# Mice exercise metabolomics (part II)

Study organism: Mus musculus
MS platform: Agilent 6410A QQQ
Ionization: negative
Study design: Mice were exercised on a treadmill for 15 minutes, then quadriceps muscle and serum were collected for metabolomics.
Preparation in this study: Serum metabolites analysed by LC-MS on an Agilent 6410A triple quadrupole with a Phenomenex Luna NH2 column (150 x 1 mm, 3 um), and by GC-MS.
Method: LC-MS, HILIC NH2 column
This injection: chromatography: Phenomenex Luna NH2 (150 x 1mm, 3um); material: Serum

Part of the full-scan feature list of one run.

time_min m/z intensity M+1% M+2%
19.07 283.267 2.1e3 - -
19.07 219.848 1.5e3 - -
19.07 235.185 7.6e2 - -
19.07 331.922 7.4e2 - -
19.09 134.898 1.4e3 - -
19.09 513.300 7.3e2 - -
19.12 198.961 1.0e3 - -
19.12 293.897 9.2e2 - -
19.12 505.279 9.0e2 33 -
19.14 332.926 1.3e3 - -
19.14 299.825 1.2e3 - -
19.16 335.905 1.6e3 - -
19.16 199.811 1.5e3 - -
19.16 289.917 1.3e3 - -
19.17 330.926 2.0e3 - -
19.17 219.852 1.4e3 - -
19.17 332.919 1.2e3 - -
19.17 442.874 9.4e2 - -
19.17 250.989 8.5e2 - -
19.17 295.005 7.7e2 - -
19.19 329.932 9.7e2 - -
19.21 285.102 1.1e3 - -
19.21 165.025 7.4e2 - -
19.22 166.977 1.3e3 - -
19.24 219.848 1.6e3 - -
19.24 121.032 9.5e2 - -
19.26 255.825 2.2e3 - -
19.26 297.827 1.8e3 - -
19.26 515.283 9.1e2 - -
19.26 141.019 7.4e2 - -
19.27 248.975 2.0e3 - -
19.27 338.901 1.1e3 - -
19.27 365.892 1.1e3 - -
19.27 294.997 7.8e2 - -
19.29 325.025 1.2e3 - -
19.29 372.973 9.8e2 - -
19.29 515.289 8.8e2 - -
19.29 470.256 7.4e2 - -
19.31 289.912 1.3e3 - -
19.31 274.883 1.1e3 - -
19.32 195.813 2.0e3 - -
19.32 334.152 8.3e2 - -
19.34 249.041 2.0e3 - -
19.34 477.265 1.0e3 - -
19.36 325.019 1.4e3 - -
19.36 209.070 1.1e3 - -
19.37 194.913 1.6e3 - -
19.37 199.808 1.3e3 - -
19.37 198.959 9.5e2 - -
19.37 193.057 9.0e2 - -
19.37 270.901 8.7e2 - -
19.39 260.921 1.1e3 - -
19.41 338.899 1.2e3 - -
19.41 209.068 9.7e2 - -
19.42 194.909 1.6e3 - -
19.44 143.111 9.4e2 - -
19.46 156.947 7.3e2 - -
19.49 233.061 8.8e2 - -
19.51 272.887 1.2e3 - -
19.51 488.286 1.2e3 - -
19.51 212.932 1.0e3 - -
19.52 274.886 8.5e2 - -
19.52 331.927 7.7e2 - -
19.52 470.259 7.6e2 - -
19.54 332.922 1.1e3 - -
19.54 177.043 8.4e2 - -
19.54 171.144 8.1e2 - -
19.56 173.961 2.2e3 - -
19.56 176.051 1.4e3 - -
19.59 160.846 1.9e3 - -
19.59 194.910 1.7e3 - -
19.59 335.797 8.8e2 - -
19.59 199.174 7.8e2 - -
19.61 208.074 9.4e2 - -
19.61 352.864 8.2e2 - -
19.62 489.280 1.7e3 - -
19.62 199.807 1.5e3 - -
19.62 440.871 9.6e2 - -
19.62 171.140 7.8e2 - -
19.64 314.909 1.9e3 - -
19.64 257.929 1.7e3 - -
19.64 477.266 1.4e3 - -
19.64 198.956 8.7e2 - -
19.67 257.823 2.1e3 - -
19.67 162.842 1.9e3 - -
19.67 290.908 1.2e3 - -
19.69 195.814 2.0e3 - -
19.69 325.023 1.3e3 - -
19.69 268.906 1.0e3 - -
19.71 503.280 1.8e3 41 -
19.72 293.893 9.2e2 - -
19.72 156.947 8.2e2 - -
19.72 350.859 7.4e2 - -
19.74 196.908 1.7e3 - -
19.74 221.846 1.1e3 - -
19.76 196.905 1.6e3 - -
19.76 299.821 1.5e3 - -
19.76 313.909 1.1e3 - -
19.76 414.879 7.9e2 - -
19.77 255.826 2.1e3 - -
19.77 283.266 2.1e3 - -
19.77 160.844 1.6e3 - -
19.77 461.275 1.4e3 - -
19.77 505.273 9.4e2 - -
19.77 442.870 9.4e2 - -
19.79 174.064 7.6e2 - -
19.81 177.046 8.0e2 - -
19.82 289.913 1.5e3 - -
19.82 276.934 1.1e3 - -
19.82 198.958 1.1e3 - -
19.84 297.828 1.7e3 - -
19.84 208.074 1.0e3 - -
19.84 134.897 9.0e2 - -
19.84 444.247 7.8e2 - -
19.86 366.888 1.8e3 - -
19.86 174.961 1.5e3 - -
19.86 352.859 1.0e3 - -
19.86 329.927 7.6e2 - -
19.89 214.918 2.1e3 - -
19.89 331.922 8.4e2 - -
19.91 155.951 1.3e3 - -
19.92 191.025 2.1e3 - -
19.94 285.102 1.4e3 - -
19.94 433.299 1.3e3 - -
19.94 195.039 7.6e2 - -
19.96 194.912 1.9e3 - -
19.96 162.845 1.6e3 - -
19.96 345.013 1.1e3 - -
19.96 360.975 8.4e2 - -
19.97 199.812 1.2e3 - -
19.99 272.888 1.2e3 - -
19.99 219.850 1.1e3 - -
19.99 212.938 7.6e2 - -
20.01 313.913 1.4e3 - -
20.02 173.963 2.1e3 - -
20.02 260.925 9.3e2 - -
20.06 268.906 9.4e2 - -
20.07 259.926 1.5e3 - -
20.07 285.106 1.2e3 - -
20.07 233.064 7.2e2 - -
20.11 214.917 2.1e3 - -
20.11 290.907 1.1e3 - -
20.12 160.847 1.8e3 - -
20.12 257.929 1.7e3 - -
20.12 208.077 9.8e2 - -
20.12 193.059 9.7e2 - -
20.14 276.934 1.2e3 - -
20.14 256.242 9.5e2 - -
20.14 293.894 9.1e2 - -
20.16 297.825 2.0e3 - -
20.16 249.040 1.9e3 - -
20.16 283.268 1.9e3 - -
20.16 174.959 1.7e3 - -
20.16 196.906 1.7e3 - -
20.16 143.111 8.3e2 - -
20.17 513.301 8.0e2 - -
20.19 261.061 1.2e3 - -
20.19 395.869 7.4e2 - -
20.19 515.283 7.4e2 - -
20.21 162.842 1.8e3 - -
20.21 191.022 1.8e3 - -
20.21 194.910 1.6e3 - -
20.21 259.922 1.2e3 - -
20.21 339.030 1.2e3 - -
20.21 501.268 8.9e2 - -
20.22 311.912 1.6e3 - -
20.22 808.119 1.3e3 42 -
20.24 176.047 1.5e3 - -
20.24 199.808 1.3e3 - -
20.24 338.989 1.0e3 - -
20.24 156.948 8.3e2 - -
20.26 116.964 7.6e2 - -
20.26 318.889 7.5e2 - -
20.27 505.281 9.1e2 - -
20.27 397.867 7.9e2 - -
20.29 474.845 1.2e3 - -
20.31 366.889 1.8e3 - -
20.31 160.843 1.4e3 - -
20.31 325.018 9.7e2 - -
20.31 198.955 8.7e2 - -
20.31 171.142 8.4e2 - -
20.32 256.238 8.5e2 - -
20.36 248.974 1.6e3 - -
20.36 285.102 1.4e3 - -
20.36 199.806 1.1e3 - -
20.36 365.892 9.4e2 - -
20.36 331.920 8.8e2 - -
20.36 250.981 7.2e2 - -
20.37 440.875 1.4e3 36 -
20.37 299.823 1.2e3 - -
20.37 370.872 1.1e3 - -
20.39 261.059 1.3e3 - -
20.39 461.278 1.0e3 - -
20.39 268.905 9.2e2 - -
20.39 209.069 9.0e2 - -
20.39 705.995 7.6e2 - -
20.41 208.073 1.1e3 - -
20.41 505.275 8.6e2 - -
20.42 1040.038 1.1e3 - -
20.42 248.048 9.0e2 - -
